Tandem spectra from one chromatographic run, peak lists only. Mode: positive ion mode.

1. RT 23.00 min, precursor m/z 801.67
strong (>30%): 739.58 757.58 783.64
medium (5-30%): 565.57 583.52
weak (<5%): 713.68

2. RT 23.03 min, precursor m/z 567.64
strong (>30%): 507.41 537.41 549.51 552.54
medium (5-30%): 349.42 489.46 509.54 534.48 538.42 553.55

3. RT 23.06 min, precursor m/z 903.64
strong (>30%): 799.69 843.62 859.67
medium (5-30%): 739.65
weak (<5%): 535.58 727.66 771.55 817.63

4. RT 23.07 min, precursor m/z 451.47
strong (>30%): 433.48
medium (5-30%): 251.34 335.48 337.39 377.30 379.44 381.40 405.56 415.55 423.64

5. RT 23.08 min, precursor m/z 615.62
strong (>30%): 451.44 543.48
medium (5-30%): 411.43 433.52 583.55 597.55
weak (<5%): 415.45 483.39 565.49

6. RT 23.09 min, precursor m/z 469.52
strong (>30%): 451.44
medium (5-30%): 201.37 345.17 379.60 381.55 397.34 401.31 415.65 419.32 433.47

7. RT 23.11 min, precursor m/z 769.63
strong (>30%): 551.51 725.59 751.57
medium (5-30%): 491.54 665.55 707.63 709.60
weak (<5%): 533.59 683.62

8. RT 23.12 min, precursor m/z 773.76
strong (>30%): 711.58 729.56 755.57
weak (<5%): 709.74

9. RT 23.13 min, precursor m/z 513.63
strong (>30%): 435.58 455.50 495.44
medium (5-30%): 381.44 399.49 425.31 440.09 453.41 454.78 483.54

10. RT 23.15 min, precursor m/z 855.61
strong (>30%): 533.55 551.60 749.67 751.63 793.56 795.61 811.53 837.58
medium (5-30%): 707.64 767.74

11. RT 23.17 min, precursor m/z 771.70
strong (>30%): 709.70 727.66 753.64
medium (5-30%): 667.71 711.63
weak (<5%): 552.59

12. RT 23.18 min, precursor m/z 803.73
strong (>30%): 741.68 759.67 785.61

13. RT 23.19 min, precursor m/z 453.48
strong (>30%): 435.55
medium (5-30%): 309.28 339.31 363.47 365.31 381.42 383.44 407.57 417.47 425.48

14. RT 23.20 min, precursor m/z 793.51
strong (>30%): 707.59
medium (5-30%): 667.61 749.50
weak (<5%): 647.57 665.67

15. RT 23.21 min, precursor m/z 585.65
strong (>30%): 435.48 453.46 567.58
medium (5-30%): 417.44 549.58
weak (<5%): 247.27 451.47

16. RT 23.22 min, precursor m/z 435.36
strong (>30%): 407.57 417.47
medium (5-30%): 187.08 201.17 239.15 307.37 321.29 363.27 365.49 389.38

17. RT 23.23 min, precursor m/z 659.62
strong (>30%): 528.51 529.53 627.65 659.56
medium (5-30%): 507.44 508.49 509.59 527.53 629.58 641.54

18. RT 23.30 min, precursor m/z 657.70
strong (>30%): 527.37 657.63
medium (5-30%): 493.55 507.54 525.51 528.53 625.48 626.65 639.58
weak (<5%): 627.61

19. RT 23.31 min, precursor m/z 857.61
strong (>30%): 535.57 709.67 751.64 753.66 769.67 795.64 797.57 813.57 839.58
medium (5-30%): 691.65

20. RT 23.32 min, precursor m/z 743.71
strong (>30%): 699.60
medium (5-30%): 523.71 524.65 525.61 698.96
weak (<5%): 507.52 639.63 657.72

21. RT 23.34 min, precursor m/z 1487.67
strong (>30%): 1426.95 1442.92
medium (5-30%): 843.71 977.43 1269.06 1383.04 1427.96 1443.95 1458.17 1469.21

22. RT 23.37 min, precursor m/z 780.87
strong (>30%): 705.59 725.58 769.64
medium (5-30%): 551.46 665.59 706.60 726.64 736.57 747.50 770.65

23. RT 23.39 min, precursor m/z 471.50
strong (>30%): 307.34 453.48
medium (5-30%): 226.39 371.40 399.54 411.94 417.38 435.60 441.29 456.69

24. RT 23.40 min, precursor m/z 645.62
strong (>30%): 435.50 585.52 586.62
medium (5-30%): 417.52 453.36 513.53 567.40 627.46
weak (<5%): 436.61 531.50

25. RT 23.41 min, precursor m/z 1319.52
strong (>30%): 1259.02 1260.08 1300.87
medium (5-30%): 588.80 831.15 922.83 1240.72 1260.99 1275.13 1301.82

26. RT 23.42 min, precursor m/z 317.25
strong (>30%): 233.29 247.15 261.31 280.98 299.32 302.37 317.51
medium (5-30%): 203.04 216.92 288.58

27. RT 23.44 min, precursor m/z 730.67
strong (>30%): 671.58 686.58
medium (5-30%): 434.50 435.50 627.61 652.51 670.71 712.58
weak (<5%): 416.51 451.70

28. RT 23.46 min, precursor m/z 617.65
strong (>30%): 435.44 453.43 545.50 585.47
medium (5-30%): 363.48 381.33 413.53 417.52 485.56 599.64

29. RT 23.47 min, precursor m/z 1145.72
strong (>30%): 770.93 771.79 1124.06
medium (5-30%): 727.77 772.73 814.28 1115.18 1123.25 1125.94 1127.97

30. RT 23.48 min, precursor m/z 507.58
strong (>30%): 391.30 477.53 492.51
medium (5-30%): 381.43 421.50 444.46 449.49 475.57 489.48 507.52

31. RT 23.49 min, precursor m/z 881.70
strong (>30%): 821.68 837.51 863.77 881.83
medium (5-30%): 585.50 777.76 793.66 795.44 839.34 843.86

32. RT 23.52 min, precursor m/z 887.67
strong (>30%): 583.51 825.66 843.61 869.60
medium (5-30%): 565.57 781.70 799.69
weak (<5%): 721.62 739.65 809.67

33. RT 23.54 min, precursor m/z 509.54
strong (>30%): 393.41 439.45 479.44 494.47
medium (5-30%): 323.31 394.44 491.47 495.46 509.56
weak (<5%): 440.42

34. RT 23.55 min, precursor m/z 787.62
strong (>30%): 725.65 743.57 769.61
medium (5-30%): 665.65 683.64 701.62
weak (<5%): 551.60 569.59 685.53 727.62

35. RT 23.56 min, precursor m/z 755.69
strong (>30%): 711.53
medium (5-30%): 433.56 651.47 667.60 737.58
weak (<5%): 415.48 451.58

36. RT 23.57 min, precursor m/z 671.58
strong (>30%): 435.44 453.43 627.59
medium (5-30%): 219.08 247.18 363.38 407.52 417.50 493.48 653.65

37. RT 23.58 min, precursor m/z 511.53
strong (>30%): 394.60 395.47 441.44 481.54 493.50 496.59
medium (5-30%): 440.51 480.90 495.79 511.51

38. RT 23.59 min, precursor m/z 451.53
strong (>30%): 433.49
medium (5-30%): 335.53 353.29 379.39 381.31 393.37 405.36 415.54 423.49 437.67

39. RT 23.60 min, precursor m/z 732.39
strong (>30%): 435.44 671.57 672.61 687.62
medium (5-30%): 417.50 453.49 628.60 653.48 673.55 688.64

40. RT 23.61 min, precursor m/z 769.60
strong (>30%): 665.68 709.59 725.70
medium (5-30%): 491.47 551.60 605.60 751.60 769.77
weak (<5%): 533.56 683.83

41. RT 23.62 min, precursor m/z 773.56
strong (>30%): 669.65 713.57 729.65
medium (5-30%): 668.77 728.75
weak (<5%): 609.64 667.61 727.69

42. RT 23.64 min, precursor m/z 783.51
strong (>30%): 707.63 708.56 723.69 771.56 772.60
medium (5-30%): 667.60 668.61 727.62 728.65 773.61

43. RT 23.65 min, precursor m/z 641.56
strong (>30%): 519.45 581.45
medium (5-30%): 383.45 459.46 505.48
weak (<5%): 445.48 491.51 509.52

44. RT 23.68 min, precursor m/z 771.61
strong (>30%): 667.69 711.60 727.62
medium (5-30%): 553.69 607.64
weak (<5%): 493.63 535.56 753.51

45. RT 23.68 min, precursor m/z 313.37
strong (>30%): 267.29 295.31 313.38
medium (5-30%): 134.96 187.23 211.44 253.31 283.44 285.45 299.17

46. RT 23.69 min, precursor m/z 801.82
strong (>30%): 507.39 535.46
medium (5-30%): 437.34 731.67
weak (<5%): 465.44 508.56 743.58 744.59 757.58 783.69

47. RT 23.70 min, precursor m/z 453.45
strong (>30%): 435.52
medium (5-30%): 351.53 363.43 365.39 381.34 383.46 407.44 417.46 425.55
weak (<5%): 339.39

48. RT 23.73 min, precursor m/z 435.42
strong (>30%): 417.49
medium (5-30%): 293.26 319.42 361.48 363.40 365.49 379.48 389.50 399.57 407.57

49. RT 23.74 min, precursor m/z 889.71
strong (>30%): 871.63
medium (5-30%): 783.77 801.74 827.64 845.75

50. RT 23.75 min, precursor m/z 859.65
strong (>30%): 755.66 771.66 815.55
medium (5-30%): 477.53 535.56 536.54 537.54 711.64 754.94 799.61

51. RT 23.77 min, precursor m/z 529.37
strong (>30%): 486.44 497.46 511.40
medium (5-30%): 309.24 451.41 466.64 469.43 485.63 487.19 499.65

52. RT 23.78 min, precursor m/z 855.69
strong (>30%): 551.47 707.62 751.57 767.59 795.60 811.59 855.78
medium (5-30%): 491.46 769.65 837.61

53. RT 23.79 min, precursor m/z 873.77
strong (>30%): 829.62 855.63 857.63
medium (5-30%): 783.62 784.71 785.76 811.61 827.71 828.81 856.89

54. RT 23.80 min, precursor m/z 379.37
strong (>30%): 361.40 364.30
medium (5-30%): 189.20 227.10 251.24 305.25 323.38 333.34 335.47 337.25

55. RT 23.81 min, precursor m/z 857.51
strong (>30%): 535.55 709.70 753.57 769.64 797.49 813.62
medium (5-30%): 475.51 649.56 771.71 812.74

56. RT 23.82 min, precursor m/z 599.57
strong (>30%): 249.06 305.29
medium (5-30%): 317.25 373.33 529.56 581.61
weak (<5%): 433.44 567.53

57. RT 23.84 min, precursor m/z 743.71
strong (>30%): 699.64
medium (5-30%): 507.51 525.56 639.68

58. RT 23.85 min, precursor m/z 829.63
strong (>30%): 507.51 741.63 785.62
medium (5-30%): 525.69 681.58 743.67
weak (<5%): 699.65 811.67

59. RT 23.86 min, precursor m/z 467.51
strong (>30%): 449.45
medium (5-30%): 295.21 367.38 383.40 393.48 395.32 409.02 431.31 435.42 437.41

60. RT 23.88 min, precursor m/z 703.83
strong (>30%): 685.61 703.62
medium (5-30%): 351.31 353.49 407.38 409.44 503.34 504.48 631.53 686.67

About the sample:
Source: Actaea racemosa
Acquired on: LTQ XL
Material: seed extract
Title: Analysis of botanicals and botanical supplements by LC-MS/MS-based molecular networking: approaches for annotating plant metabolites and authentication
